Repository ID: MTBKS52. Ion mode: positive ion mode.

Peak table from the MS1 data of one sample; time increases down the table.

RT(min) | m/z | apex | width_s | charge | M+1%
13.09 | 146.991 | 7.5e0 | 5 | - | -
13.10 | 112.519 | 4.3e1 | 20 | - | -
13.11 | 243.895 | 2.0e1 | 4 | - | -
13.11 | 126.976 | 1.6e1 | 4 | - | -
13.11 | 487.333 | 8.1e0 | 4 | - | -
13.12 | 102.510 | 9.1e0 | 6 | - | -
13.12 | 110.021 | 6.0e1 | 6 | - | -
13.13 | 113.965 | 2.5e1 | 3 | - | -
13.13 | 183.951 | 9.1e0 | 5 | - | -
13.14 | 158.964 | 5.9e1 | 4 | - | -
13.15 | 130.977 | 1.5e1 | 4 | - | -
13.15 | 103.505 | 4.1e0 | 3 | - | -
13.16 | 711.480 | 1.7e1 | 6 | - | -
13.16 | 236.936 | 9.1e0 | 5 | - | -
13.17 | 101.070 | 3.3e1 | 20 | - | -
13.17 | 166.987 | 1.4e1 | 3 | - | -
13.18 | 100.509 | 6.0e1 | 12 | - | -
13.19 | 139.990 | 5.8e1 | 10 | - | -
13.19 | 112.515 | 3.8e1 | 5 | - | -
13.19 | 149.973 | 9.1e0 | 5 | - | -
13.19 | 553.511 | 5.1e0 | 5 | - | -
13.20 | 186.952 | 3.3e1 | 3 | - | -
13.20 | 576.548 | 9.2e0 | 2 | - | -
13.20 | 272.895 | 7.5e0 | 6 | - | -
13.21 | 140.955 | 3.0e1 | 12 | - | -
13.22 | 101.507 | 1.0e1 | 5 | - | -
13.23 | 241.885 | 3.1e1 | 4 | - | -
13.23 | 145.955 | 2.2e1 | 4 | - | -
13.23 | 156.985 | 1.3e1 | 4 | - | -
13.23 | 112.519 | 4.3e1 | 5 | - | -
13.24 | 100.011 | 1.7e1 | 6 | - | -
13.26 | 313.913 | 1.6e1 | 4 | - | -
13.26 | 115.968 | 1.4e1 | 11 | - | -
13.26 | 101.009 | 1.0e1 | 6 | - | -
13.27 | 419.264 | 1.0e1 | 5 | - | -
13.28 | 159.970 | 1.1e1 | 3 | - | -
13.30 | 188.977 | 1.4e1 | 6 | - | -
13.31 | 158.969 | 6.2e1 | 12 | - | -
13.32 | 137.976 | 1.0e1 | 4 | - | -
13.34 | 100.011 | 1.3e1 | 4 | - | -
13.34 | 154.974 | 7.4e1 | 16 | - | -
13.34 | 165.985 | 3.4e1 | 8 | - | -
13.36 | 112.518 | 4.1e1 | 10 | - | -
13.36 | 243.877 | 1.9e1 | 5 | - | -
13.36 | 125.962 | 1.6e1 | 18 | - | -
13.37 | 183.955 | 1.1e1 | 4 | - | -
13.39 | 143.965 | 6.6e1 | 16 | - | -
13.39 | 113.018 | 3.8e1 | 4 | - | -
13.39 | 113.970 | 2.3e1 | 6 | - | -
13.39 | 101.071 | 4.0e1 | 11 | - | -
13.39 | 114.020 | 1.0e1 | 5 | - | -
13.40 | 126.971 | 1.2e1 | 4 | - | -
13.40 | 111.682 | 5.1e0 | 5 | - | -
13.41 | 165.987 | 3.6e1 | 12 | - | -
13.42 | 130.971 | 1.5e1 | 3 | - | -
13.42 | 522.479 | 5.1e0 | 5 | - | -
13.44 | 141.967 | 7.4e1 | 5 | - | -
13.44 | 151.971 | 1.1e1 | 4 | - | -
13.45 | 139.993 | 5.8e1 | 10 | - | -
13.45 | 139.017 | 1.3e1 | 6 | - | -
13.45 | 638.625 | 5.1e0 | 3 | - | -
13.45 | 100.512 | 6.0e1 | 9 | - | -
13.45 | 139.989 | 5.9e1 | 4 | - | -
13.45 | 224.987 | 2.9e1 | 7 | - | -
13.45 | 178.988 | 1.5e1 | 4 | - | -
13.45 | 130.965 | 8.1e0 | 3 | - | -
13.46 | 153.988 | 1.4e1 | 4 | - | -
13.46 | 108.024 | 1.3e1 | 6 | - | -
13.48 | 241.874 | 2.5e1 | 3 | - | -
13.48 | 443.339 | 1.9e1 | 6 | - | -
13.49 | 101.509 | 1.4e1 | 5 | - | -
13.50 | 100.009 | 1.5e1 | 4 | - | -
13.50 | 101.011 | 1.0e1 | 5 | - | -
13.50 | 126.965 | 5.6e0 | 3 | - | -
13.50 | 142.978 | 1.6e1 | 4 | - | -
13.50 | 128.942 | 5.1e0 | 3 | - | -
13.52 | 482.442 | 6.1e0 | 3 | - | -
13.53 | 110.017 | 5.6e1 | 3 | - | -
13.53 | 145.951 | 1.8e1 | 6 | - | -
13.53 | 157.994 | 1.1e1 | 2 | - | -
13.55 | 142.986 | 2.6e1 | 4 | - | -
13.56 | 144.988 | 1.8e1 | 4 | - | -
13.56 | 169.969 | 7.1e0 | 3 | - | -
13.57 | 101.069 | 3.4e1 | 10 | - | -
13.57 | 100.013 | 2.1e1 | 6 | - | -
13.57 | 130.964 | 8.1e0 | 3 | - | -
13.58 | 113.018 | 4.9e1 | 6 | - | -
13.59 | 143.962 | 7.5e1 | 11 | - | -
13.59 | 142.993 | 2.2e1 | 4 | - | -
13.60 | 140.993 | 6.3e1 | 4 | - | -
13.60 | 242.878 | 1.1e1 | 3 | - | -
13.61 | 145.955 | 2.5e1 | 4 | - | -
13.61 | 156.994 | 1.4e1 | 5 | - | -
13.61 | 101.514 | 9.1e0 | 4 | - | -
13.61 | 190.975 | 7.1e0 | 4 | - | -
13.61 | 100.016 | 1.9e1 | 6 | - | -
13.61 | 452.408 | 1.4e1 | 5 | - | -
13.61 | 529.378 | 1.4e1 | 6 | - | -
13.62 | 137.963 | 1.4e1 | 5 | - | -
13.63 | 100.509 | 6.2e1 | 16 | - | -
13.63 | 530.439 | 8.1e0 | 4 | - | -
13.63 | 152.979 | 5.1e0 | 5 | - | -
13.65 | 596.625 | 1.0e1 | 3 | - | -
13.67 | 186.979 | 8.0e1 | 3 | - | -
13.67 | 113.513 | 8.1e0 | 9 | - | -
13.67 | 952.525 | 4.4e0 | 4 | - | -
13.68 | 494.825 | 6.7e0 | 4 | - | -
13.70 | 438.405 | 1.2e1 | 5 | - | -
13.71 | 143.000 | 2.2e1 | 5 | - | -
13.72 | 243.890 | 2.8e1 | 4 | - | -
13.72 | 101.510 | 1.5e1 | 5 | - | -
13.73 | 178.993 | 1.2e1 | 4 | - | -
13.73 | 119.005 | 7.8e0 | 9 | - | -
13.74 | 186.981 | 7.7e1 | 4 | - | -
13.74 | 113.016 | 4.4e1 | 11 | - | -
13.74 | 101.071 | 3.7e1 | 5 | - | -
13.74 | 125.978 | 1.3e1 | 4 | - | -
13.75 | 578.538 | 1.5e1 | 5 | - | -
13.75 | 101.007 | 1.3e1 | 6 | - | -
13.75 | 114.018 | 1.2e1 | 7 | - | -
13.76 | 751.513 | 1.3e1 | 4 | - | -
13.76 | 602.609 | 1.3e1 | 2 | - | -
13.76 | 129.043 | 6.1e0 | 5 | - | -
13.77 | 166.953 | 1.0e1 | 4 | - | -
13.78 | 618.589 | 1.5e1 | 4 | - | -
13.78 | 632.624 | 7.3e0 | 5 | - | -
13.78 | 128.948 | 6.1e0 | 5 | - | -
13.79 | 139.993 | 7.0e1 | 5 | - | -
13.79 | 141.968 | 6.7e1 | 5 | - | -
13.80 | 110.020 | 5.9e1 | 31 | - | -
13.80 | 183.961 | 3.5e1 | 4 | - | -
13.80 | 180.970 | 7.6e0 | 4 | - | -
13.81 | 550.516 | 1.5e1 | 5 | - | -
13.81 | 574.535 | 1.3e1 | 3 | - | -
13.81 | 566.621 | 1.2e1 | 4 | - | -
13.81 | 532.474 | 7.3e0 | 8 | - | -
13.82 | 143.964 | 8.1e1 | 6 | - | -
13.82 | 158.967 | 4.2e1 | 4 | - | -
13.82 | 522.481 | 1.0e1 | 5 | - | -
13.82 | 125.961 | 1.0e1 | 6 | - | -
13.82 | 286.896 | 9.1e0 | 3 | - | -
13.83 | 112.106 | 7.1e0 | 6 | - | -
13.83 | 791.593 | 6.1e0 | 4 | - | -
13.84 | 606.639 | 1.4e1 | 4 | - | -
13.85 | 140.994 | 6.2e1 | 8 | - | -
13.85 | 101.074 | 3.7e1 | 9 | - | -
13.85 | 183.956 | 1.8e1 | 5 | - | -
13.85 | 114.024 | 1.3e1 | 4 | - | -
13.85 | 553.509 | 7.1e0 | 5 | - | -
13.86 | 156.993 | 1.2e1 | 3 | - | -
13.86 | 138.982 | 1.1e1 | 6 | - | -
13.86 | 155.963 | 8.1e0 | 5 | - | -
13.87 | 795.504 | 1.9e1 | 3 | - | -
13.88 | 141.953 | 3.4e1 | 4 | - | -
13.88 | 110.519 | 7.1e0 | 5 | - | -
13.89 | 137.975 | 9.1e0 | 3 | - | -
13.91 | 101.082 | 2.5e1 | 4 | - | -
13.91 | 634.682 | 6.1e0 | 4 | - | -
13.92 | 751.535 | 1.5e1 | 5 | - | -
13.93 | 113.014 | 4.7e1 | 8 | - | -
13.93 | 520.461 | 1.0e1 | 6 | - | -
13.93 | 102.029 | 1.0e1 | 8 | - | -
13.93 | 101.008 | 7.0e0 | 3 | - | -
13.94 | 634.613 | 1.6e1 | 4 | - | -
13.94 | 141.974 | 6.7e1 | 5 | - | -
13.94 | 707.497 | 2.2e1 | 5 | - | -
13.94 | 620.592 | 1.5e1 | 4 | - | -
13.95 | 108.018 | 9.7e0 | 5 | - | -
13.96 | 551.531 | 1.0e1 | 4 | - | -
13.97 | 616.406 | 2.2e1 | 4 | - | -
13.97 | 622.634 | 1.8e1 | 5 | - | -
13.99 | 100.011 | 2.2e1 | 5 | - | -
13.99 | 187.975 | 1.7e1 | 4 | - | -
13.99 | 140.955 | 1.4e1 | 4 | - | -
14.00 | 552.528 | 2.6e1 | 3 | - | -
14.00 | 101.508 | 1.2e1 | 9 | - | -
14.00 | 556.559 | 1.1e1 | 6 | - | -
14.02 | 564.543 | 2.4e1 | 4 | - | -
14.03 | 101.071 | 3.2e1 | 5 | - | -
14.03 | 286.901 | 2.0e1 | 4 | - | -
14.03 | 795.524 | 1.8e1 | 3 | - | -
14.03 | 115.972 | 1.4e1 | 4 | - | -
14.04 | 143.965 | 7.1e1 | 6 | - | -
14.04 | 486.098 | 2.9e1 | 3 | - | -
14.04 | 464.419 | 1.8e1 | 8 | - | -
14.04 | 287.904 | 8.1e0 | 3 | - | -
14.05 | 452.412 | 2.1e1 | 4 | - | -
14.05 | 113.019 | 5.3e1 | 8 | - | -
14.05 | 538.536 | 2.4e1 | 6 | - | -
14.06 | 636.645 | 2.3e1 | 2 | - | -
14.06 | 634.624 | 1.9e1 | 5 | - | -
14.06 | 282.900 | 1.3e1 | 3 | - | -
14.07 | 153.977 | 1.6e1 | 3 | - | -
14.07 | 633.425 | 1.6e1 | 5 | - | -
14.08 | 576.522 | 2.0e1 | 5 | - | -
14.08 | 183.956 | 1.9e1 | 6 | - | -
14.08 | 592.548 | 1.8e1 | 6 | - | -
14.08 | 113.957 | 1.5e1 | 3 | - | -
14.09 | 487.346 | 2.6e1 | 4 | - | -
14.10 | 139.989 | 5.7e1 | 5 | - | -
14.10 | 443.342 | 4.3e1 | 4 | - | -
14.10 | 145.954 | 3.0e1 | 4 | - | -
14.10 | 522.490 | 1.5e1 | 5 | - | -
14.11 | 178.989 | 1.2e1 | 5 | - | -
14.11 | 291.876 | 1.0e1 | 4 | - | -
14.12 | 140.958 | 1.6e1 | 4 | - | -
14.12 | 648.696 | 1.3e1 | 4 | - | -
14.12 | 156.993 | 9.5e0 | 6 | - | -
14.13 | 485.118 | 5.4e1 | 4 | - | -
14.14 | 452.405 | 1.9e1 | 3 | - | -
14.16 | 335.265 | 2.6e1 | 4 | - | -
14.16 | 143.961 | 6.8e1 | 11 | - | -
14.16 | 443.324 | 3.3e1 | 8 | - | -
14.16 | 540.507 | 2.0e1 | 5 | - | -
14.16 | 142.996 | 1.9e1 | 3 | - | -
14.17 | 112.523 | 5.2e1 | 3 | - | -
14.17 | 492.448 | 2.5e1 | 5 | - | -
14.17 | 565.524 | 1.2e1 | 4 | - | -
14.18 | 566.534 | 2.4e1 | 3 | - | -
14.18 | 668.657 | 9.1e0 | 3 | - | -
14.19 | 504.462 | 2.1e1 | 3 | - | -
14.19 | 490.411 | 1.2e1 | 4 | - | -
14.20 | 111.523 | 7.7e1 | 20 | - | -
14.21 | 140.996 | 5.4e1 | 7 | - | -
14.21 | 497.305 | 4.6e1 | 4 | - | -
14.21 | 564.531 | 2.4e1 | 5 | - | -
14.21 | 291.880 | 1.3e1 | 2 | - | -
14.22 | 138.972 | 8.3e0 | 8 | - | -
14.22 | 635.642 | 8.1e0 | 5 | - | -
14.23 | 158.963 | 2.7e1 | 5 | - | -
14.23 | 816.393 | 2.2e1 | 5 | - | -
14.23 | 735.906 | 1.7e1 | 4 | - | -
14.24 | 649.372 | 1.4e1 | 5 | - | -
14.25 | 478.439 | 2.3e1 | 6 | - | -
14.25 | 100.012 | 1.7e1 | 7 | - | -
14.25 | 660.625 | 1.5e1 | 7 | - | -
14.26 | 146.974 | 8.1e0 | 3 | - | -
14.26 | 101.502 | 7.4e0 | 5 | - | -
14.27 | 452.407 | 2.1e1 | 4 | - | -
14.27 | 548.489 | 1.9e1 | 6 | - | -
14.27 | 806.395 | 7.8e1 | 4 | - | -
14.29 | 142.998 | 1.8e1 | 3 | - | -
14.29 | 801.394 | 1.7e1 | 3 | - | -
14.32 | 291.192 | 9.1e0 | 5 | - | -
14.32 | 583.378 | 1.8e1 | 4 | - | -
14.34 | 549.403 | 1.0e2 | 3 | - | -
14.34 | 112.521 | 4.1e1 | 8 | - | -
14.34 | 154.970 | 3.8e1 | 4 | - | -
14.35 | 139.991 | 6.1e1 | 11 | - | -
14.36 | 622.616 | 3.2e1 | 7 | - | -
14.36 | 561.495 | 7.1e0 | 3 | - | -
14.37 | 195.992 | 2.6e1 | 4 | - | -
14.37 | 100.011 | 2.3e1 | 3 | - | -
14.37 | 172.979 | 1.0e1 | 4 | - | -
14.38 | 607.558 | 1.3e1 | 6 | - | -
14.39 | 478.411 | 1.8e1 | 3 | - | -
14.41 | 589.408 | 1.1e1 | 6 | - | -
14.42 | 438.400 | 2.0e1 | 4 | - | -
14.42 | 588.548 | 1.9e1 | 3 | - | -
14.43 | 101.071 | 5.2e1 | 29 | - | -
14.43 | 158.968 | 2.8e1 | 5 | - | -
14.43 | 113.964 | 1.0e1 | 5 | - | -
14.43 | 140.995 | 4.8e1 | 4 | - | -
14.43 | 578.574 | 3.8e1 | 7 | - | -
14.43 | 144.976 | 1.9e1 | 5 | - | -
14.43 | 618.561 | 1.8e1 | 5 | - | -
14.43 | 534.455 | 1.4e1 | 3 | - | -
14.44 | 111.521 | 7.9e1 | 17 | - | -
14.44 | 112.520 | 4.6e1 | 6 | - | -
14.44 | 520.481 | 3.4e1 | 3 | - | -
14.44 | 244.876 | 7.1e0 | 3 | - | -
14.45 | 110.014 | 4.0e1 | 4 | - | -
14.45 | 100.012 | 2.4e1 | 6 | - | -
14.45 | 286.898 | 2.0e1 | 8 | - | -
14.45 | 479.481 | 8.1e0 | 6 | - | -
14.46 | 139.991 | 5.9e1 | 6 | - | -
14.46 | 114.018 | 1.5e1 | 4 | - | -
14.46 | 618.659 | 1.3e1 | 5 | - | -
14.48 | 534.500 | 2.6e1 | 3 | - | -
14.49 | 661.679 | 8.1e0 | 4 | - | -
14.49 | 110.017 | 4.0e1 | 10 | - | -
14.49 | 688.657 | 1.6e1 | 5 | - | -
14.50 | 143.965 | 7.7e1 | 11 | - | -
14.50 | 632.610 | 2.3e1 | 4 | - | -
14.50 | 654.647 | 1.3e1 | 4 | - | -
14.51 | 536.509 | 3.6e1 | 3 | - | -
14.51 | 583.616 | 1.6e1 | 7 | - | -
14.51 | 115.969 | 1.0e1 | 8 | - | -
14.52 | 480.457 | 4.3e1 | 16 | - | -
14.53 | 142.999 | 2.3e1 | 10 | - | -
14.54 | 496.471 | 4.5e1 | 6 | - | -
14.54 | 668.646 | 1.5e1 | 4 | - | -
14.55 | 606.582 | 3.6e1 | 8 | - | -
14.55 | 640.655 | 1.6e1 | 5 | - | -
14.55 | 100.008 | 1.4e1 | 5 | - | -
14.56 | 590.580 | 3.8e1 | 3 | - | -
14.57 | 564.557 | 4.1e1 | 5 | - | -
14.57 | 542.515 | 1.9e1 | 6 | - | -
14.58 | 158.967 | 2.6e1 | 4 | - | -
14.59 | 110.021 | 4.8e1 | 11 | - | -
14.59 | 140.999 | 4.8e1 | 3 | - | -
14.59 | 550.510 | 4.0e1 | 3 | - | -
14.60 | 186.979 | 9.1e1 | 7 | - | -
14.60 | 548.520 | 4.2e1 | 8 | - | -
14.60 | 646.605 | 2.3e1 | 4 | - | -
14.60 | 552.551 | 4.4e1 | 4 | - | -
14.61 | 536.533 | 3.7e1 | 3 | - | -
14.61 | 112.516 | 3.7e1 | 7 | - | -
14.61 | 144.983 | 2.8e1 | 8 | - | -
14.64 | 494.469 | 5.7e1 | 3 | - | -
14.64 | 532.487 | 5.2e1 | 5 | - | -
14.65 | 538.503 | 3.8e1 | 5 | - | -
14.65 | 632.591 | 2.6e1 | 5 | - | -
14.65 | 654.617 | 1.2e1 | 3 | - | -
14.66 | 546.518 | 4.9e1 | 5 | - | -
14.66 | 534.497 | 4.7e1 | 4 | - | -
14.66 | 466.444 | 3.5e1 | 5 | - | -
14.67 | 615.391 | 3.7e1 | 5 | - | -
14.67 | 589.531 | 2.1e1 | 3 | - | -
14.68 | 112.520 | 4.5e1 | 6 | - | -
14.68 | 484.472 | 3.0e1 | 4 | - | -
14.70 | 552.551 | 4.9e1 | 6 | - | -
14.70 | 641.584 | 1.1e1 | 4 | - | -
14.71 | 604.533 | 2.6e1 | 4 | - | -
14.71 | 165.987 | 1.6e1 | 4 | - | -
14.71 | 185.983 | 1.3e1 | 6 | - | -
14.71 | 113.018 | 4.7e1 | 31 | - | -
14.71 | 313.904 | 2.2e1 | 4 | - | -
14.71 | 658.658 | 1.7e1 | 3 | - | -
14.72 | 496.479 | 5.9e1 | 4 | - | -
14.72 | 572.498 | 2.1e1 | 3 | - | -
14.72 | 619.622 | 1.8e1 | 6 | - | -
14.72 | 619.449 | 1.5e1 | 6 | - | -
14.73 | 534.510 | 6.8e1 | 4 | - | -
14.73 | 606.592 | 5.7e1 | 7 | - | -
14.73 | 540.531 | 4.3e1 | 8 | - | -
14.73 | 581.579 | 2.7e1 | 4 | - | -
14.73 | 570.467 | 1.4e1 | 5 | - | -
14.74 | 538.539 | 4.5e1 | 4 | - | -
14.74 | 535.483 | 2.2e1 | 2 | - | -
14.74 | 519.493 | 1.6e1 | 3 | - | -
14.75 | 520.482 | 5.9e1 | 10 | - | -
14.75 | 101.070 | 4.3e1 | 3 | - | -
14.75 | 634.626 | 4.3e1 | 4 | - | -
14.75 | 561.518 | 2.6e1 | 4 | - | -
14.76 | 511.484 | 2.3e1 | 3 | - | -
14.76 | 100.008 | 1.5e1 | 7 | - | -
14.76 | 547.365 | 1.3e1 | 4 | - | -
14.76 | 541.419 | 9.1e0 | 4 | - | -
14.76 | 139.989 | 6.8e1 | 15 | - | -
14.76 | 183.965 | 2.9e1 | 6 | - | -
14.77 | 494.464 | 5.7e1 | 4 | - | -
14.77 | 112.516 | 4.1e1 | 3 | - | -
14.77 | 158.960 | 1.6e1 | 6 | - | -
14.78 | 506.484 | 7.0e1 | 3 | - | -
14.78 | 560.510 | 5.4e1 | 8 | - | -
14.79 | 143.964 | 7.4e1 | 6 | - | -
14.79 | 510.493 | 6.9e1 | 6 | - | -
14.79 | 536.515 | 6.0e1 | 6 | - | -
14.79 | 274.917 | 1.5e1 | 4 | - | -
14.80 | 592.589 | 6.0e1 | 6 | - | -
14.80 | 110.018 | 5.5e1 | 11 | - | -
14.81 | 470.475 | 3.5e1 | 8 | - | -
14.81 | 551.542 | 3.2e1 | 5 | - | -
14.82 | 100.508 | 7.1e1 | 4 | - | -
14.82 | 532.486 | 6.8e1 | 6 | - | -
14.82 | 578.561 | 6.4e1 | 11 | - | -
14.82 | 622.604 | 4.6e1 | 4 | - | -
14.83 | 113.018 | 4.8e1 | 5 | - | -
14.83 | 672.637 | 3.2e1 | 6 | - | -
14.83 | 140.957 | 1.1e1 | 3 | - | -
14.84 | 523.516 | 3.1e1 | 4 | - | -
14.85 | 484.474 | 5.7e1 | 5 | - | -
14.85 | 560.528 | 4.9e1 | 4 | - | -
14.85 | 618.628 | 4.3e1 | 4 | - | -
14.85 | 535.484 | 3.0e1 | 5 | - | -
14.85 | 704.660 | 1.7e1 | 6 | - | -
14.85 | 440.417 | 1.7e1 | 5 | - | -
14.86 | 111.522 | 9.3e1 | 13 | - | -
14.87 | 508.482 | 8.0e1 | 11 | - | -
14.87 | 158.970 | 2.9e1 | 3 | - | -
14.88 | 663.688 | 1.9e1 | 4 | - | -
14.88 | 677.664 | 1.9e1 | 4 | - | -
14.89 | 634.620 | 5.5e1 | 4 | - | -
14.89 | 526.531 | 5.3e1 | 3 | - | -
14.89 | 598.657 | 2.3e1 | 4 | - | -
14.89 | 525.563 | 1.7e1 | 3 | - | -
14.90 | 652.661 | 3.7e1 | 4 | - | -
14.90 | 603.577 | 3.2e1 | 4 | - | -
14.90 | 101.509 | 2.5e1 | 4 | - | -
14.91 | 158.965 | 2.4e1 | 5 | - | -
14.92 | 580.570 | 7.9e1 | 5 | - | -
14.92 | 522.493 | 7.4e1 | 5 | - | -
14.92 | 550.530 | 6.7e1 | 6 | - | -
14.92 | 716.728 | 1.1e1 | 6 | - | -
14.93 | 592.578 | 7.1e1 | 8 | - | -
14.93 | 658.640 | 3.6e1 | 4 | - | -
14.93 | 661.644 | 2.1e1 | 4 | - | -
14.94 | 224.992 | 3.9e1 | 4 | - | -
14.94 | 688.678 | 3.7e1 | 4 | - | -
